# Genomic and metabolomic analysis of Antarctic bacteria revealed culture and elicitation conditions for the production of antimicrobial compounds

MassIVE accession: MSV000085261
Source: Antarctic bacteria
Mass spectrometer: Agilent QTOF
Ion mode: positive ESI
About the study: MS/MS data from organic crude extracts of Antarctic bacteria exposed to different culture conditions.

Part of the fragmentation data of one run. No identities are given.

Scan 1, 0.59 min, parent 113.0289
MZ = [51.0204, 50.0129, 55.9340, 58.9717, 58.9930, 53.0359, 59.9873, 57.9324, 85.0057, 77.0010];
intensity = [1000, 878, 242, 231, 224, 198, 192, 175, 145, 94];

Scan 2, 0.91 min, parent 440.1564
MZ = [83.0327, 55.0063, 136.0347, 111.0219, 97.0439, 200.0517, 67.0417, 75.0097, 55.0431, 60.9971, 119.0104, 98.0493, 201.0569, 56.0079, 137.0384, 96.0592, 69.0178, 182.0244];
intensity = [1000, 864, 758, 498, 487, 453, 351, 344, 255, 255, 171, 137, 127, 115, 113, 71, 66, 63];

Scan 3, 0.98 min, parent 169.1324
MZ = [89.0290, 63.0144, 62.0039, 68.0402, 58.0593, 72.9266, 126.0266, 137.0226, 56.9321, 115.0411, 139.0348, 55.0078];
intensity = [1000, 671, 453, 406, 395, 315, 287, 220, 218, 217, 192, 186];

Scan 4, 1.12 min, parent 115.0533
MZ = [62.0068, 60.9992, 63.0139, 51.0153, 58.0571, 74.0049, 50.0088, 74.9990, 72.9986, 84.9958, 87.0029, 59.9210, 86.0073, 97.9981, 52.0095, 51.9338];
intensity = [1000, 893, 646, 356, 323, 277, 228, 218, 170, 164, 148, 141, 128, 115, 64, 44];

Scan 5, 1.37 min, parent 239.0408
MZ = [56.9582, 53.0307, 129.0293, 68.9866, 127.0411, 56.9358, 115.9407, 77.0291, 89.0249, 89.9536, 91.0422, 114.0309, 76.0208, 51.0144, 182.0585, 125.0224, 75.0132, 152.0307];
intensity = [1000, 729, 590, 513, 505, 476, 441, 438, 416, 335, 319, 318, 316, 308, 301, 243, 242, 195];

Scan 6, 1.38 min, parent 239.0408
MZ = [77.0381, 115.0517, 54.0318, 105.0574, 128.0520, 102.0423, 52.0233, 154.0580, 127.0582, 140.0605, 100.0156, 114.0411, 80.0465, 76.0753, 124.0940];
intensity = [1000, 447, 307, 238, 182, 178, 170, 168, 154, 125, 123, 113, 86, 82, 57];

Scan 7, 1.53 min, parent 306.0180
MZ = [94.0532, 122.0456, 77.0286, 136.0574, 205.0503, 128.0328, 135.0546, 91.0439, 217.0601, 123.0520, 101.0270, 67.0453, 55.0463, 177.0308, 165.0493, 55.0095, 79.0445, 115.0400];
intensity = [1000, 371, 271, 271, 260, 246, 212, 191, 188, 179, 178, 172, 170, 165, 155, 151, 150, 148];

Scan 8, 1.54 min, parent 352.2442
MZ = [203.0533, 105.0587, 183.0697, 154.0438, 183.0398, 147.0678, 181.0630, 56.0449, 128.0508, 249.0660, 91.0449, 77.0286, 94.0275, 146.9606, 106.0289, 95.0271, 72.0731, 243.8870];
intensity = [1000, 882, 805, 779, 770, 692, 669, 620, 615, 601, 580, 561, 530, 502, 458, 404, 391, 390];

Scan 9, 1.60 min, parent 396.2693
MZ = [110.0564, 145.0708, 220.0939, 124.0719, 67.0520, 135.0647, 130.0631, 179.9879, 91.0497, 128.0476, 59.0516, 159.0614, 120.0815, 94.0624, 149.0397, 244.0679, 197.0508, 82.9556];
intensity = [1000, 819, 712, 456, 421, 412, 381, 380, 367, 357, 332, 325, 310, 308, 278, 275, 269, 260];

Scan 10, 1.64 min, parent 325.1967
MZ = [55.0533, 95.0207, 115.0559, 96.0416, 77.0377, 80.0466, 166.0731, 178.0636, 111.9609, 93.0684, 53.0018, 192.0645, 149.0355, 168.0707, 96.9242, 157.0353, 225.0448, 79.0209];
intensity = [1000, 768, 524, 460, 435, 347, 303, 296, 287, 273, 269, 259, 175, 173, 169, 165, 140, 117];

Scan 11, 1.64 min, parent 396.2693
MZ = [313.9900, 110.0568, 105.0686, 110.0776, 66.0291, 81.0693, 108.0443, 277.1084, 170.0923, 55.0512, 77.0338, 194.0581, 157.0597, 156.0783, 206.0802, 141.0625, 54.9453, 208.1132];
intensity = [1000, 990, 467, 418, 388, 341, 323, 293, 266, 253, 241, 240, 217, 194, 180, 175, 145, 145];

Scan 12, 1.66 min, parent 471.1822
MZ = [69.0326, 131.0641, 130.0572, 110.0536, 240.1137, 149.0956, 57.0671, 318.1523, 131.0767, 56.0585, 119.0805, 236.1120, 57.0776, 235.0753, 265.1159, 208.0933, 162.0516, 97.0979];
intensity = [1000, 750, 723, 705, 641, 541, 501, 495, 491, 474, 443, 437, 383, 375, 345, 333, 287, 201];

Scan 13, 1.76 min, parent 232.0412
MZ = [77.0380, 51.0231, 89.0365, 75.0215, 105.0344, 78.0399, 101.0367, 74.0095, 76.0314, 115.0520, 121.0101, 91.0542, 160.0327, 104.0205, 126.0397, 80.0500, 68.9808];
intensity = [1000, 382, 322, 250, 209, 140, 107, 82, 78, 69, 50, 49, 49, 48, 45, 45, 40];

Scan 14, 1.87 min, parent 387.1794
MZ = [105.0574, 79.0452, 77.0296, 103.0420, 91.0415, 106.0596, 78.0325];
intensity = [1000, 555, 460, 186, 84, 59, 44];

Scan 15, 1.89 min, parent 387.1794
MZ = [105.0583, 79.0460, 77.0301, 103.0412, 91.0442, 106.0615, 78.0351, 51.0173, 104.0502];
intensity = [1000, 419, 291, 187, 127, 75, 68, 65, 45];

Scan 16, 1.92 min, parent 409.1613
MZ = [91.0427, 57.0274, 167.0413, 123.0729, 182.0562, 131.0579, 173.0364, 196.0688, 130.0582, 179.0524, 150.0664, 105.0292];
intensity = [1000, 919, 645, 457, 393, 271, 268, 191, 137, 95, 76, 41];

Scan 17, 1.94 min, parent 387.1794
MZ = [105.0583, 79.0456, 77.0297, 103.0420, 91.0434, 106.0619, 51.0173, 93.0602];
intensity = [1000, 529, 526, 225, 84, 83, 64, 60];

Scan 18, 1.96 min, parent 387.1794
MZ = [105.0581, 79.0450, 77.0300, 103.0425, 91.0436, 51.0154, 106.0607, 104.0457, 65.0292, 80.0474];
intensity = [1000, 596, 584, 347, 161, 62, 60, 52, 52, 50];

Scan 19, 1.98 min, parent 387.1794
MZ = [105.0882, 77.0525, 79.0681, 103.0730, 51.0316, 106.0934, 53.0480];
intensity = [1000, 551, 459, 200, 75, 45, 43];

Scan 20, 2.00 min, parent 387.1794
MZ = [105.0879, 77.0525, 79.0677, 103.0716, 106.0914, 91.0698];
intensity = [1000, 469, 394, 172, 96, 51];

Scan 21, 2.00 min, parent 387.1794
MZ = [105.0878, 77.0512, 79.0675, 103.0710, 91.0682, 106.0903, 51.0316];
intensity = [1000, 649, 390, 242, 123, 71, 60];

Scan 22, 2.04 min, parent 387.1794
MZ = [105.0587, 77.0308, 79.0462, 103.0443, 106.0616, 91.0422, 104.0476];
intensity = [1000, 468, 347, 219, 134, 128, 50];

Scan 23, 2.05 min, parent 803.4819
MZ = [461.2034, 476.2102, 643.2773, 84.0715, 644.2870, 462.1952, 662.2908, 661.2958, 477.2097, 661.3257, 421.2083, 365.1732, 223.0715, 350.1162, 587.2731, 162.0655, 618.3059, 522.2916];
intensity = [1000, 783, 533, 507, 412, 402, 387, 341, 330, 311, 296, 285, 282, 255, 251, 247, 247, 244];

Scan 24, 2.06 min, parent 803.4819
MZ = [461.2001, 574.2023, 662.2993, 661.2842, 177.0817, 223.0732, 479.2121, 193.1089, 279.0587, 643.2881, 390.1194, 225.0539, 84.0704, 123.0743, 265.0408, 445.2197, 643.2549, 461.1364];
intensity = [1000, 540, 537, 502, 496, 487, 483, 470, 461, 451, 423, 404, 391, 369, 356, 352, 349, 348];

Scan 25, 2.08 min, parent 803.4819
MZ = [476.2106, 661.2812, 461.1949, 605.2872, 84.0700, 433.2190, 447.1282, 255.0603, 518.2187, 439.2155, 631.2839, 477.2125, 661.3061, 266.0902, 643.2833, 429.1234, 405.1805, 291.0151];
intensity = [1000, 471, 395, 350, 344, 297, 285, 278, 273, 270, 270, 252, 228, 223, 219, 217, 206, 200];

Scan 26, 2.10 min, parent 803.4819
MZ = [461.2091, 661.2851, 476.2124, 84.0702, 661.3121, 57.0255, 479.1956, 786.3765, 207.0449, 550.2388, 480.2123, 225.0483, 405.1707, 574.2008, 291.0310, 390.2048, 447.1198, 645.2972];
intensity = [1000, 991, 968, 882, 818, 812, 745, 700, 690, 682, 673, 631, 608, 599, 554, 552, 525, 523];

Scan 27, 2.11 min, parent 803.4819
MZ = [476.2228, 461.1997, 587.2693, 350.1190, 181.9851, 433.1180, 432.1253, 165.0827, 631.2835, 605.2753, 662.2958, 574.2239, 434.1710, 206.0483, 661.3072, 463.2088, 283.0494, 321.0817];
intensity = [1000, 586, 561, 514, 502, 496, 472, 458, 457, 442, 431, 426, 417, 388, 388, 387, 380, 374];

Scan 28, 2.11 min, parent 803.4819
MZ = [803.4746, 461.2480, 661.3579, 662.3692, 574.2756, 757.4738, 614.3979, 643.3564, 522.3540, 476.2645, 433.1629, 156.0596, 165.0946, 589.2798, 280.1656, 505.2898, 365.2249, 447.1627];
intensity = [1000, 522, 326, 292, 233, 232, 215, 209, 202, 200, 195, 194, 180, 177, 175, 171, 163, 162];

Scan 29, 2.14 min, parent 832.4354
MZ = [276.0505, 303.0298, 305.0487, 235.0441, 81.0171, 155.0002, 203.0762, 106.0621, 221.1251, 136.0720, 457.2191, 473.1960, 403.2813, 334.2028, 277.0551, 263.0214, 475.2236, 151.0873];
intensity = [1000, 843, 754, 752, 738, 711, 711, 632, 614, 598, 586, 571, 555, 501, 464, 458, 456, 445];

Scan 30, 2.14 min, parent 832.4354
MZ = [302.9151, 232.9378, 334.0751, 262.9297, 275.9398, 260.9123, 106.0168, 278.9213, 263.9174, 191.9128, 301.9445, 473.0047, 288.9913, 202.9891, 261.0118, 359.9422, 122.0093, 163.0158];
intensity = [1000, 748, 719, 689, 598, 595, 588, 575, 564, 561, 519, 517, 497, 488, 479, 457, 454, 446];

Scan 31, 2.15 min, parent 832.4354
MZ = [249.1191, 276.0487, 473.2013, 388.1219, 321.0505, 177.0998, 275.0398, 203.0737, 292.1551, 457.2023, 317.0532, 150.9454, 302.0540, 303.0323, 276.0082, 278.1504, 306.0413, 277.0476];
intensity = [1000, 833, 662, 599, 585, 583, 543, 538, 502, 499, 498, 459, 451, 444, 444, 421, 417, 405];

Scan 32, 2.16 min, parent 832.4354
MZ = [264.0270, 175.0802, 303.0410, 192.9638, 234.1206, 277.0193, 489.1837, 361.0439, 289.0240, 388.1315, 305.0500, 233.0307, 333.0384, 457.1999, 247.1111, 235.0464, 334.2105, 473.2041];
intensity = [1000, 935, 732, 663, 656, 651, 633, 628, 617, 603, 590, 577, 576, 555, 553, 544, 539, 531];

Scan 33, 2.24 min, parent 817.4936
MZ = [817.4943, 490.2784, 675.3663, 420.1820, 252.0522, 493.2753, 563.3603, 86.0965, 475.2664, 185.0800, 460.2570, 676.3719, 367.1902, 672.3810, 657.3746, 245.0781, 407.1964, 771.4611];
intensity = [1000, 399, 324, 318, 298, 269, 258, 249, 249, 218, 212, 205, 201, 193, 192, 190, 185, 180];

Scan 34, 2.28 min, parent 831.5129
MZ = [831.5099, 504.2906, 489.2811, 433.2513, 574.2673, 813.4800, 225.0764, 265.0694, 690.3946, 660.3807, 589.2897, 490.2854, 671.3937, 351.1927, 84.0805, 70.9543, 671.3738, 122.0535];
intensity = [1000, 193, 186, 113, 94, 94, 92, 90, 88, 86, 86, 80, 79, 78, 76, 76, 75, 74];

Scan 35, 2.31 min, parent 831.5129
MZ = [504.2429, 489.2418, 671.3161, 689.3170, 447.1245, 507.2361, 505.2473, 392.1316, 613.3032, 550.2401, 690.3386, 672.3129, 278.0697, 617.3057, 596.3290, 490.2317, 813.3941, 203.0532];
intensity = [1000, 728, 600, 461, 451, 437, 432, 429, 373, 368, 367, 346, 344, 320, 318, 312, 301, 296];

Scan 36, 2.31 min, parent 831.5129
MZ = [831.5110, 504.2934, 689.3980, 671.3831, 659.3864, 507.2901, 574.2799, 223.0970, 392.1735, 489.2785, 461.2888, 263.0906, 389.1674, 163.0784, 348.0959, 590.3736, 533.2603, 225.0766];
intensity = [1000, 136, 113, 90, 78, 72, 67, 67, 59, 57, 54, 54, 52, 51, 46, 46, 44, 43];

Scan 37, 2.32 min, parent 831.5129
MZ = [831.5095, 689.4005, 207.0632, 489.2897, 507.2856, 189.0545, 690.3951, 504.3012, 785.4962, 449.2931, 365.2240, 589.3719, 508.2919, 84.0792, 460.2984, 279.0866, 671.3866, 613.3875];
intensity = [1000, 217, 113, 107, 101, 95, 93, 93, 89, 85, 83, 82, 78, 77, 75, 71, 71, 70];

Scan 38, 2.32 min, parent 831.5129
MZ = [831.5098, 689.3970, 489.2730, 445.1980, 84.0785, 671.4053, 193.1307, 659.3862, 262.0745, 504.2874, 549.2925, 433.2579, 507.2919, 785.4885, 660.3683, 136.0318, 389.1688, 194.1071];
intensity = [1000, 145, 129, 98, 96, 95, 81, 76, 67, 65, 64, 59, 59, 58, 55, 55, 54, 54];

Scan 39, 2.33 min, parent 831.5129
MZ = [831.5099, 489.2781, 504.2892, 447.1760, 690.4013, 689.3983, 659.3835, 505.2940, 530.3325, 389.1719, 574.2742, 240.0836, 671.3763, 487.2632, 633.3682, 350.1981, 165.0964, 660.3873];
intensity = [1000, 272, 184, 159, 144, 141, 125, 119, 113, 110, 108, 108, 105, 103, 94, 93, 93, 91];

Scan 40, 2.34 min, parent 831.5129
MZ = [504.0869, 489.0839, 507.0845, 689.1111, 350.0620, 446.9832, 365.0627, 84.0444, 690.1078, 672.1084, 177.0199, 429.0181, 447.0155, 279.9649, 389.0091, 193.0474, 574.0414, 671.1155];
intensity = [1000, 963, 705, 672, 579, 569, 557, 527, 524, 507, 418, 411, 394, 391, 386, 385, 383, 361];

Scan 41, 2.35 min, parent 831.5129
MZ = [831.5078, 489.2861, 504.2888, 689.3945, 660.3917, 633.3744, 168.0978, 84.0782, 574.2726, 589.2549, 634.3694, 571.3713, 231.0504, 507.2960, 429.1629, 374.1527, 248.0567, 304.0664];
intensity = [1000, 254, 205, 172, 134, 122, 121, 100, 92, 86, 84, 84, 80, 76, 70, 70, 70, 70];

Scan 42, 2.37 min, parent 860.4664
MZ = [276.0499, 431.1305, 501.2331, 233.0266, 305.0507, 193.9438, 277.0175, 363.0400, 317.0518, 289.1129, 175.0809, 334.2102, 194.9857, 307.0287, 168.0621, 261.1200, 502.2331, 190.0820];
intensity = [1000, 845, 788, 785, 749, 737, 626, 610, 608, 603, 575, 555, 553, 547, 526, 520, 519, 516];

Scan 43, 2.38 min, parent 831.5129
MZ = [831.5103, 84.0799, 689.4095, 504.2867, 429.1643, 227.2085, 445.3000, 211.0074, 221.1279, 407.1884, 690.3933, 149.0255, 632.3933, 223.0574, 489.2936, 177.0946, 659.4029, 671.3749];
intensity = [1000, 266, 191, 186, 152, 151, 136, 136, 133, 131, 131, 130, 130, 125, 124, 118, 118, 115];

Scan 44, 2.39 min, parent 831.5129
MZ = [504.0910, 671.1024, 659.1130, 489.0851, 449.9883, 84.0461, 431.9893, 390.9939, 179.9810, 505.0928, 689.1246, 365.0651, 786.1727, 386.9731, 409.0078, 690.1176, 553.1178, 507.0814];
intensity = [1000, 959, 849, 793, 759, 755, 734, 723, 719, 703, 702, 650, 632, 629, 615, 608, 581, 566];

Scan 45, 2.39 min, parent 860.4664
MZ = [276.9052, 304.9218, 335.0684, 501.0228, 230.9174, 202.9938, 232.9379, 360.9077, 250.0198, 235.9113, 403.0623, 629.1573, 305.9220, 264.0295, 249.0151, 166.8920, 216.9971, 275.9367];
intensity = [1000, 801, 729, 656, 627, 619, 578, 577, 564, 495, 476, 461, 447, 445, 425, 416, 415, 414];

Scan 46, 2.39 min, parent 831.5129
MZ = [671.1039, 504.0754, 689.1051, 489.0706, 504.0963, 532.0444, 505.0785, 813.1514, 221.0401, 84.0453, 686.1072, 188.9696, 659.1091, 541.9266, 460.1064, 507.0718, 304.0253, 211.0252];
intensity = [1000, 915, 872, 844, 743, 570, 529, 442, 442, 432, 417, 413, 376, 371, 360, 346, 340, 339];

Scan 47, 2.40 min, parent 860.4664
MZ = [304.9336, 276.9137, 134.0028, 501.0368, 202.9935, 235.0701, 316.9189, 431.1399, 263.9162, 288.9950, 503.0426, 374.1250, 276.9353, 288.9194, 483.0296, 419.0608, 286.9756, 287.9350];
intensity = [1000, 717, 667, 647, 549, 529, 514, 511, 506, 484, 474, 462, 454, 439, 437, 382, 364, 363];

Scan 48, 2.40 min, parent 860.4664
MZ = [304.9357, 503.0376, 302.9094, 275.9323, 501.0313, 261.0183, 202.9968, 223.0194, 387.9660, 367.9874, 316.9216, 334.0723, 180.8739, 164.8764, 276.0230, 165.0341, 260.9213, 263.9181];
intensity = [1000, 979, 962, 951, 868, 862, 778, 682, 674, 597, 567, 553, 550, 549, 538, 535, 532, 521];

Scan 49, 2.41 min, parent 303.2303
MZ = [105.0260, 55.0307, 77.0071, 79.0212, 91.0166, 80.0245, 67.0262, 93.0338, 129.0178, 103.0094, 95.0463, 116.0096, 119.0348, 81.0367, 130.0254, 53.0151, 142.0160, 128.0154];
intensity = [1000, 853, 752, 682, 626, 401, 392, 374, 339, 293, 265, 227, 214, 178, 166, 159, 147, 127];

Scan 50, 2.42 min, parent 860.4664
MZ = [302.9125, 304.9235, 249.0184, 360.8876, 492.0158, 431.1408, 483.0459, 138.9469, 306.0395, 403.1571, 248.9242, 288.9996, 230.9254, 202.9963, 316.9247, 221.0384, 326.9021, 413.0580];
intensity = [1000, 939, 647, 637, 527, 523, 519, 507, 504, 482, 479, 474, 473, 464, 447, 435, 433, 397];

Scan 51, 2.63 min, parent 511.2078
MZ = [57.0637, 70.0550, 57.0263, 123.0700, 197.0811, 91.0422, 105.0566, 269.2087, 67.0488, 249.0910, 115.0393, 382.0443];
intensity = [1000, 560, 309, 221, 219, 216, 199, 172, 133, 133, 105, 88];

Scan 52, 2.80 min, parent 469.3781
MZ = [243.1115, 341.2187, 257.1268, 123.0896, 229.0940, 57.0700, 271.1403, 158.0984, 150.0553, 148.0378, 242.0999, 327.2041, 121.0257, 124.0952, 82.0634, 255.1133, 188.0707, 383.2632];
intensity = [1000, 935, 809, 614, 485, 455, 372, 344, 339, 286, 281, 269, 256, 220, 201, 199, 199, 182];

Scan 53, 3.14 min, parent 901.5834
MZ = [901.5768, 739.5158, 72.0853, 185.0390, 741.5320, 175.0312, 325.3185, 573.3108, 740.5288, 645.3365, 220.1427, 554.2941, 425.2734, 175.0450, 740.4963, 810.4001, 497.2993, 571.2889];
intensity = [1000, 240, 170, 149, 121, 95, 84, 81, 81, 67, 67, 66, 65, 58, 54, 52, 51, 49];
